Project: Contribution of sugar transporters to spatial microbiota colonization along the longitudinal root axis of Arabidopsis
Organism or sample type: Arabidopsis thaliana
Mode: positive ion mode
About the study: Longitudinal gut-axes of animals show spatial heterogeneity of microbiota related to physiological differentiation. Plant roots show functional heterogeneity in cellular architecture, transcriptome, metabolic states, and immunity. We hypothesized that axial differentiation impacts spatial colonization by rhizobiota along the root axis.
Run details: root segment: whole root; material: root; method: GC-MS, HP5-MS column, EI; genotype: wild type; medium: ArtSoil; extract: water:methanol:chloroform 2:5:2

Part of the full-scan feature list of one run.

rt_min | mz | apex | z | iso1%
8.91 | 133.013 | 5.9e3 | - | -
8.91 | 173.059 | 5.5e3 | - | -
8.91 | 150.051 | 4.5e3 | - | -
8.91 | 61.010 | 4.3e3 | - | -
8.97 | 312.962 | 3.2e3 | - | -
8.97 | 207.029 | 2.5e4 | 1 | 19
8.97 | 345.009 | 1.6e4 | - | -
8.97 | 413.053 | 9.7e3 | - | -
8.97 | 248.985 | 8.9e3 | 1 | 28
8.97 | 359.023 | 6.7e3 | 1 | 38
8.97 | 133.042 | 5.7e3 | - | -
8.97 | 323.001 | 5.5e3 | - | -
8.97 | 397.021 | 4.9e3 | - | -
8.97 | 414.050 | 4.8e3 | - | -
8.97 | 328.979 | 4.5e3 | - | -
8.97 | 265.000 | 3.8e3 | - | -
8.97 | 236.951 | 3.7e3 | 1 | 21
8.97 | 312.966 | 3.7e3 | - | -
8.97 | 380.990 | 3.6e3 | - | -
8.97 | 339.005 | 3.5e3 | 1 | 30
8.97 | 205.013 | 3.4e3 | - | -
8.97 | 310.966 | 1.6e4 | - | -
8.97 | 190.998 | 1.3e4 | 1 | 23
8.97 | 250.967 | 1.2e4 | 1 | 26
8.97 | 413.050 | 1.1e4 | 1 | 41
8.97 | 266.996 | 9.7e3 | 1 | 28
8.97 | 294.937 | 8.4e3 | - | -
8.97 | 133.047 | 6.8e3 | - | -
8.97 | 311.965 | 5.2e3 | - | -
8.97 | 117.020 | 4.7e3 | - | -
8.97 | 222.934 | 4.4e3 | - | -
8.97 | 252.975 | 4.2e3 | - | -
8.97 | 308.960 | 3.9e3 | - | -
8.97 | 399.028 | 3.1e3 | - | -
9.01 | 134.041 | 2.3e4 | 1 | 11
9.01 | 112.052 | 1.5e4 | 1 | 11
9.01 | 224.104 | 1.5e4 | 1 | 19
9.01 | 90.033 | 1.2e4 | - | -
9.01 | 132.060 | 6.1e3 | - | -
9.01 | 108.023 | 6.0e3 | - | -
9.01 | 71.084 | 5.8e3 | 1 | 11
9.01 | 63.005 | 4.2e3 | - | -
9.01 | 85.099 | 3.7e3 | 1 | 10
9.01 | 223.096 | 3.7e3 | - | -
9.01 | 281.124 | 2.5e4 | 1 | 19
9.01 | 184.037 | 2.0e4 | 1 | 12
9.01 | 110.020 | 1.1e4 | - | -
9.01 | 267.109 | 8.8e3 | 1 | 17
9.01 | 60.024 | 7.3e3 | - | -
9.01 | 185.107 | 3.2e3 | - | -
9.02 | 131.040 | 3.6e3 | - | -
9.03 | 180.045 | 4.5e3 | 1 | 13
9.14 | 100.055 | 6.1e3 | - | -
9.14 | 186.052 | 5.3e3 | 1 | 18
9.15 | 227.079 | 2.4e4 | 1 | 12
9.15 | 202.069 | 5.4e3 | 1 | 22
9.15 | 110.020 | 3.7e3 | - | -
9.15 | 202.067 | 5.3e3 | 1 | 22
9.16 | 175.060 | 3.5e3 | 1 | 18
9.16 | 149.053 | 1.8e4 | 1 | 13
9.16 | 133.046 | 1.8e4 | - | -
9.16 | 133.012 | 1.6e4 | - | -
9.16 | 102.048 | 1.3e4 | - | -
9.16 | 217.069 | 7.8e3 | - | -
9.16 | 101.040 | 5.5e3 | - | -
9.16 | 221.082 | 3.5e3 | - | -
9.16 | 204.096 | 3.3e3 | - | -
9.16 | 205.105 | 1.9e4 | 1 | 20
9.16 | 117.035 | 1.7e4 | - | -
9.16 | 307.117 | 1.4e4 | - | -
9.16 | 103.055 | 1.1e4 | - | -
9.16 | 131.034 | 1.0e4 | - | -
9.16 | 130.052 | 9.6e3 | - | -
9.16 | 89.040 | 4.6e3 | - | -
9.18 | 341.013 | 5.5e3 | 1 | 33
9.20 | 100.056 | 4.7e3 | - | -
9.20 | 60.026 | 3.4e3 | - | -
9.20 | 174.110 | 1.5e4 | 1 | 19
9.20 | 86.041 | 9.9e3 | 1 | 11
9.20 | 78.027 | 7.7e3 | - | -
9.20 | 227.079 | 6.1e3 | 1 | 11
9.20 | 118.047 | 5.0e3 | - | -
9.20 | 172.095 | 3.8e3 | - | -
9.20 | 130.066 | 6.3e3 | - | -
9.23 | 255.094 | 5.9e3 | - | -
9.23 | 99.024 | 5.9e3 | - | -
9.23 | 256.100 | 3.8e3 | - | -
9.23 | 241.079 | 8.6e3 | 1 | 23
9.23 | 131.034 | 3.5e3 | - | -
9.25 | 143.050 | 9.1e3 | - | -
9.25 | 217.069 | 4.2e3 | - | -
9.25 | 133.013 | 3.7e3 | - | -
9.26 | 341.013 | 3.5e3 | 1 | 38
9.33 | 221.081 | 1.6e4 | 1 | 26
9.33 | 281.047 | 9.6e3 | 1 | 29
9.33 | 266.996 | 8.1e3 | 1 | 28
9.33 | 355.065 | 8.0e3 | 1 | 35
9.33 | 443.135 | 7.7e3 | 1 | 45
9.34 | 217.104 | 4.1e3 | 1 | 24
9.38 | 129.035 | 1.4e4 | - | -
